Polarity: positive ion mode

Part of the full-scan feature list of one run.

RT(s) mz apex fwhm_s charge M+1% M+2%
156 753.594 2.4e3 2 - - -
156 538.572 2.3e3 2 - - -
156 791.913 1.7e4 2 3 125 -
156 594.437 1.2e4 2 - - -
156 777.060 1.2e4 2 - - -
156 594.187 1.1e4 2 2 59 -
156 709.648 1.1e4 2 1 38 -
156 925.283 1.0e4 2 - - -
156 932.270 9.5e3 2 - - -
156 950.490 9.3e3 2 - - -
156 950.289 9.3e3 2 - - -
156 924.277 9.0e3 2 - - -
156 578.804 8.7e3 2 - - -
156 932.469 8.1e3 2 - - -
156 950.091 7.7e3 2 1 29 -
156 791.742 7.5e3 3 1 77 -
156 679.638 6.5e3 3 - - -
156 950.693 6.4e3 2 - - -
156 932.667 5.8e3 2 - - -
156 932.867 3.9e3 2 - - -
156 594.816 3.9e3 2 - - -
156 621.821 3.8e3 3 - - -
156 538.427 3.7e3 2 - - -
156 798.232 3.7e3 3 3 116 -
156 578.932 3.6e3 3 - - -
156 774.394 3.6e3 2 - - -
156 957.879 3.4e3 2 - - -
156 666.052 3.4e3 3 - - -
156 940.056 3.3e3 2 - - -
156 452.730 3.3e3 4 2 52 -
156 958.082 3.2e3 3 - - -
156 993.099 3.1e3 3 - - -
156 715.507 3.0e3 2 - - -
156 753.394 3.0e3 2 - - -
156 949.887 2.9e3 2 - - -
156 931.866 2.9e3 2 - - -
156 957.678 2.7e3 2 - - -
156 929.275 2.7e3 3 - - -
156 753.193 2.6e3 3 - - -
156 538.282 2.6e3 3 - - -
156 599.791 2.4e3 2 2 70 -
156 627.666 2.4e3 2 - - -
157 791.905 2.0e4 2 3 111 -
157 710.363 1.8e4 2 - - -
157 925.076 1.7e4 2 - - -
157 670.923 1.7e4 2 - - -
157 782.571 1.6e4 2 - - -
157 671.065 1.6e4 2 - - -
157 661.344 1.5e4 3 - - -
157 594.311 1.5e4 3 - - -
157 621.321 1.4e4 2 - - -
157 782.409 1.4e4 2 3 115 -
157 670.779 1.3e4 2 1 48 13
157 679.499 1.3e4 2 - - -
157 578.053 1.3e4 2 1 13 -
157 993.504 1.3e4 2 - - -
157 621.447 1.2e4 2 - - -
157 642.482 1.1e4 2 - - -
157 782.906 1.1e4 2 - - -
157 709.653 1.1e4 3 1 39 -
157 642.337 1.0e4 2 - - -
157 993.704 1.0e4 2 - - -
157 621.572 9.9e3 2 - - -
157 621.195 9.4e3 2 2 64 -
157 642.624 9.4e3 3 - - -
157 710.508 9.2e3 2 - - -
157 776.892 9.0e3 2 3 112 -
157 827.754 9.0e3 2 1 76 -
157 587.184 8.8e3 2 - - -
157 594.560 8.6e3 2 - - -
157 678.782 8.3e3 2 1 39 -
157 587.308 7.9e3 3 - - -
157 993.904 7.7e3 3 - - -
157 993.303 7.6e3 3 1 35 -
157 749.224 7.6e3 3 3 108 -
157 671.351 7.4e3 2 - - -
157 777.393 7.0e3 2 - - -
157 834.413 6.9e3 2 - - -
157 938.886 6.4e3 2 - - -
157 587.059 6.2e3 2 2 64 -
157 939.086 5.7e3 2 - - -
157 587.434 5.5e3 3 - - -
157 562.296 5.4e3 3 - - -
157 834.252 5.4e3 2 2 92 -
157 782.240 5.1e3 3 - - -
157 938.687 5.0e3 3 - - -
157 666.195 4.8e3 3 - - -
157 670.636 4.8e3 2 1 37 -
157 562.170 4.7e3 2 - - -
157 994.105 4.6e3 2 - - -
157 666.339 4.4e3 2 - - -
157 621.070 4.3e3 3 - - -
157 798.400 4.3e3 3 3 86 -
157 899.066 4.2e3 3 - - -
157 594.060 4.1e3 3 - - -
157 950.892 4.0e3 2 - - -
157 671.493 3.7e3 2 - - -
157 939.289 3.6e3 2 - - -
157 776.720 3.5e3 2 1 74 -
157 783.234 3.5e3 3 - - -
157 929.072 3.4e3 2 - - -
157 788.898 3.1e3 3 2 63 -
157 939.859 3.1e3 3 - - -
157 783.382 3.0e3 2 - - -
157 586.932 2.8e3 2 - - -
157 715.356 2.7e3 3 - - -
157 666.480 2.7e3 2 - - -
157 958.283 2.5e3 3 - - -
157 684.491 2.4e3 2 - - -
157 788.728 2.4e3 2 2 90 -
157 695.363 2.3e3 3 - - -
157 711.941 2.3e3 2 - - -
157 671.209 1.2e4 2 - - -
157 448.189 1.1e4 3 3 68 -
157 679.494 9.7e3 3 - - -
157 749.392 8.7e3 3 - - -
157 642.772 6.0e3 3 - - -
157 749.726 5.5e3 2 - - -
157 562.420 5.2e3 3 - - -
157 642.195 4.1e3 3 - - -
157 642.910 4.1e3 3 - - -
157 562.549 3.8e3 2 - - -
157 672.280 3.7e3 2 2 46 -
157 749.055 3.5e3 3 1 56 -
157 899.270 3.4e3 2 - - -
157 460.838 3.3e3 2 3 57 -
157 898.866 3.2e3 2 - - -
157 663.791 2.9e3 2 - - -
157 899.467 2.8e3 3 - - -
157 697.506 2.7e3 2 - - -
157 431.260 2.4e3 2 - - -
157 619.321 2.3e3 3 - - -
157 745.418 1.8e4 2 1 35 -
157 373.214 5.9e3 2 2 36 -
157 399.523 3.6e3 2 3 68 -
157 392.688 3.1e3 2 - - -
157 818.417 2.9e3 3 3 136 -
157 702.075 2.9e3 3 - - -
157 789.073 2.6e3 2 - - -
157 818.583 2.3e3 3 3 92 -
158 395.194 3.4e3 2 - - -
158 701.787 2.8e3 3 - - -
158 383.897 9.3e3 2 3 69 -
158 574.494 4.9e3 2 - - -
158 701.932 4.1e3 3 - - -
158 608.312 3.9e3 2 2 60 -
158 574.696 3.9e3 2 - - -
158 586.330 3.6e3 2 2 55 -
158 574.294 3.4e3 2 - - -
158 442.589 2.4e3 2 - - -
158 597.322 2.4e3 2 - - -
158 285.203 7.8e3 2 2 35 -
158 575.340 7.6e3 2 2 57 -
158 592.934 7.1e3 2 2 36 -
158 456.845 2.4e3 2 - - -
159 677.495 1.2e4 2 - - -
159 677.638 1.1e4 2 - - -
159 677.353 9.5e3 3 - - -
159 646.628 9.3e3 3 - - -
159 790.075 9.2e3 2 3 98 -
159 790.242 9.1e3 2 3 77 -
159 677.783 8.9e3 2 - - -
159 593.062 7.8e3 2 - - -
159 646.772 7.6e3 2 - - -
159 565.926 7.5e3 2 - - -
159 592.814 7.2e3 2 2 50 -
159 566.048 6.3e3 2 - - -
159 593.188 6.1e3 2 - - -
159 754.235 6.0e3 2 3 68 -
159 646.914 5.5e3 2 - - -
159 565.801 5.4e3 2 2 58 -
159 754.064 5.1e3 2 3 116 -
159 320.125 4.0e3 2 - - -
159 948.093 3.8e3 2 - - -
159 647.058 3.7e3 2 - - -
159 948.291 3.2e3 2 - - -
159 592.684 3.1e3 2 - - -
159 947.888 3.1e3 2 - - -
159 904.879 3.1e3 2 - - -
159 948.489 3.0e3 2 - - -
159 905.074 2.8e3 2 - - -
159 733.843 2.7e3 2 2 81 -
159 753.898 2.4e3 2 1 55 -
159 904.671 2.3e3 2 - - -
159 646.483 6.5e3 2 - - -
159 190.089 6.1e3 2 - - -
159 677.929 4.8e3 3 - - -
159 566.175 4.4e3 2 - - -
159 677.209 3.3e3 2 - - -
159 646.338 3.0e3 3 1 34 -
159 350.111 2.9e3 2 - - -
159 678.070 2.7e3 2 - - -
159 257.975 8.5e3 3 - - -
159 315.137 2.8e3 2 - - -
160 282.907 3.4e3 5 - - -
160 366.902 3.1e3 2 3 51 -
160 393.209 1.9e4 2 1 15 -
160 388.253 1.7e4 2 1 16 -
160 371.226 8.2e3 2 1 19 -
160 742.132 5.6e3 2 2 61 -
160 495.258 4.9e3 2 - - -
160 458.256 3.1e3 3 2 57 -
160 494.924 2.7e3 2 2 76 -
160 593.909 1.3e4 2 - - -
160 594.109 1.2e4 2 - - -
160 593.706 8.1e3 3 1 19 -
160 571.099 7.7e3 3 - - -
160 571.300 5.8e3 3 - - -
160 571.500 4.8e3 2 - - -
160 570.899 4.7e3 3 - - -
160 495.091 4.7e3 2 - - -
160 741.881 4.1e3 2 2 114 -
160 713.620 3.8e3 2 2 50 -
160 594.509 3.5e3 2 - - -
160 177.138 3.0e3 5 - - -
160 713.374 2.5e3 3 2 111 -
160 571.699 2.4e3 2 - - -
161 599.395 6.6e3 3 - - -
161 667.093 4.9e3 3 2 42 -
161 666.842 3.5e3 2 2 96 -
161 300.197 2.3e3 2 - - -
161 215.125 9.9e3 5 - - -
161 272.936 7.8e3 4 - - -
161 873.453 5.0e3 3 - - -
161 727.879 4.9e3 3 1 59 -
161 399.125 4.3e3 1 - - -
161 701.969 3.8e3 2 - - -
161 624.758 3.5e3 2 - - -
161 701.766 3.4e3 2 - - -
161 584.973 3.3e3 3 3 68 -
161 687.319 2.7e3 2 2 77 -
161 699.104 2.7e3 2 2 127 -
161 728.214 1.2e4 3 - - -
161 377.146 1.0e4 2 1 17 -
161 728.046 9.4e3 3 3 102 -
161 624.327 8.7e3 3 - - -
161 624.471 8.2e3 3 - - -
161 728.547 5.8e3 3 - - -
161 873.656 5.2e3 2 - - -
161 624.613 5.0e3 3 - - -
161 873.856 4.5e3 3 - - -
161 336.192 3.7e3 2 - - -
161 624.040 3.7e3 3 - - -
161 387.156 3.4e3 2 - - -
161 699.349 3.2e3 2 2 63 -
161 874.049 3.1e3 3 - - -
161 414.739 2.7e3 3 2 48 -
161 702.162 2.4e3 2 - - -
161 577.349 2.4e3 1 - - -
161 814.918 9.8e3 2 2 88 -
161 537.612 3.6e3 2 3 88 -
161 236.992 2.8e3 3 - - -
161 833.894 2.5e3 2 2 96 -
162 417.452 9.6e3 2 2 46 -
162 417.700 8.3e3 2 - - -
162 556.263 8.3e3 2 3 84 -
162 328.157 6.0e3 2 2 40 -
162 450.249 5.0e3 3 2 51 -
162 450.501 4.6e3 3 - - -
162 672.353 3.1e3 3 2 75 -
162 245.102 1.1e4 3 - - -
162 257.105 8.1e3 3 - - -
162 247.118 4.6e3 3 - - -
162 829.999 2.7e3 3 - - -
162 948.461 1.8e4 3 1 12 -
162 233.102 1.1e4 3 - - -
162 948.964 9.3e3 3 - - -
162 230.116 8.6e3 3 - - -
162 257.102 7.9e3 3 - - -
162 787.374 7.2e3 3 2 54 -
162 830.396 6.8e3 3 - - -
162 947.962 6.0e3 3 - - -
162 229.108 5.0e3 2 - - -
162 787.117 4.6e3 2 2 132 -
162 258.110 4.5e3 2 - - -
162 793.185 4.4e3 2 - - -
162 830.199 4.4e3 2 - - -
162 766.361 4.4e3 3 - - -
162 957.948 4.1e3 3 2 67 -
162 830.797 4.1e3 3 - - -
162 630.097 3.7e3 2 - - -
162 393.757 3.5e3 2 2 45 -
162 630.299 3.1e3 2 - - -
162 688.334 2.6e3 3 - - -
162 792.985 2.3e3 2 1 60 -
163 948.211 1.5e4 2 2 91 -
163 759.373 1.5e4 3 - - -
163 758.573 1.0e4 2 1 74 -
163 147.091 7.9e3 4 - - -
163 766.563 6.0e3 2 - - -
163 793.381 5.0e3 2 - - -
163 830.597 4.8e3 3 - - -
163 766.762 4.6e3 2 - - -
163 437.867 3.9e3 3 3 96 -
163 793.586 3.8e3 3 - - -
163 330.203 3.5e3 2 - - -
163 541.286 3.4e3 2 2 71 -
163 957.698 3.4e3 2 2 107 -
163 766.962 3.2e3 2 - - -
163 991.228 2.5e3 3 2 84 -
163 789.782 2.7e3 2 - - -
163 749.375 6.4e3 2 - - -
163 486.587 3.2e3 2 3 64 -
163 346.199 2.7e3 3 - - -
163 587.321 2.3e3 2 - - -
163 241.995 2.3e3 5 - - -
164 749.122 3.7e3 2 2 137 -
164 583.701 3.1e3 3 - - -
164 583.900 2.9e3 2 - - -
164 749.874 2.9e3 2 - - -
164 516.307 2.8e3 3 2 48 -
164 743.956 2.5e3 2 - - -
164 736.164 1.4e4 3 - - -
164 735.964 1.3e4 2 1 9 -
164 736.364 1.0e4 2 - - -
164 919.952 9.3e3 2 1 12 -
164 919.703 7.5e3 2 2 84 -
164 736.564 6.4e3 2 - - -
164 736.763 3.9e3 2 - - -
164 920.452 3.9e3 3 - - -
164 919.452 3.6e3 2 - - -
164 524.608 3.0e3 2 - - -
164 743.754 2.5e3 2 - - -
164 737.391 1.1e4 3 2 78 -
164 504.582 6.1e3 3 3 80 -
164 735.764 5.1e3 3 - - -
164 622.797 4.6e3 2 2 68 -
164 738.392 3.5e3 3 - - -
164 378.166 2.6e3 3 - - -
165 478.238 8.5e3 3 2 58 -
165 394.872 3.0e3 2 - - -
165 506.266 2.6e3 3 2 59 -
165 625.077 8.7e3 3 1 24 -
165 478.487 8.6e3 2 2 36 -
165 413.883 5.6e3 2 3 56 -
165 637.315 5.3e3 2 3 85 -
165 506.273 3.3e3 4 2 47 -
165 620.320 2.7e3 2 2 63 -
165 437.235 1.5e4 2 1 18 -
165 538.532 9.8e3 2 2 79 -
165 415.253 5.2e3 2 - - -
165 400.582 4.3e3 2 3 59 -
165 431.226 3.6e3 2 - - -
165 431.028 3.1e3 2 - - -
165 258.130 2.6e3 12 - - -
166 538.782 1.1e4 2 2 36 -
166 717.708 2.6e3 3 3 116 -
166 431.429 2.4e3 2 - - -
166 300.198 1.2e4 3 2 34 -
166 688.773 6.5e3 2 2 58 -
166 360.236 3.8e3 2 - - -
166 669.798 3.3e3 2 2 63 -
166 220.023 3.2e3 20 - - -
166 145.002 2.8e3 26 - - -
166 384.876 2.4e3 2 - - -
166 343.131 2.0e4 2 1 13 -
166 263.138 2.6e3 3 - - -
167 507.934 2.4e3 3 3 82 -
167 397.226 1.3e4 3 2 48 -
167 356.685 3.0e3 2 2 42 -
167 416.200 2.5e3 2 2 49 -
167 583.308 2.3e3 2 2 71 -
167 248.223 1.4e4 2 1 13 -
167 272.936 8.4e3 2 - - -
167 441.785 5.3e3 2 2 50 -
167 882.564 3.8e3 3 1 50 -
167 442.925 2.8e3 2 - - -
168 441.791 4.7e3 2 2 56 -
168 882.572 3.8e3 2 1 49 -
168 274.968 3.3e3 4 - - -
168 328.223 3.2e3 3 - - -
168 241.999 2.3e3 3 - - -
168 278.184 2.4e3 2 - - -
168 555.362 5.2e3 2 1 27 -
168 462.255 5.1e3 2 - - -
168 282.903 3.6e3 9 - - -
168 313.042 2.4e3 3 - - -
169 443.268 5.8e3 2 3 65 -
169 243.133 3.7e3 2 - - -
169 578.306 8.0e3 2 3 88 -
169 434.231 3.9e3 2 - - -
169 433.981 3.6e3 3 2 62 -
169 557.296 2.5e3 3 3 105 -
170 521.782 6.0e3 2 2 58 -
170 307.139 3.9e3 3 - - -
170 459.279 2.3e3 2 - - -
170 476.306 1.8e4 2 1 18 -
170 481.258 8.2e3 2 - - -
171 218.974 2.8e3 7 - - -
171 601.984 2.7e3 2 3 125 -
171 451.740 2.6e3 2 2 52 -
171 451.992 2.4e3 2 - - -
172 271.916 3.0e3 7 - - -
172 256.954 2.8e3 24 - - -
172 594.614 1.2e4 2 3 92 -
172 578.251 3.3e3 2 3 79 -
172 433.941 3.1e3 2 - - -
172 847.900 2.5e3 3 2 104 -
172 469.750 1.5e4 2 - - -
172 470.251 3.4e3 3 - - -
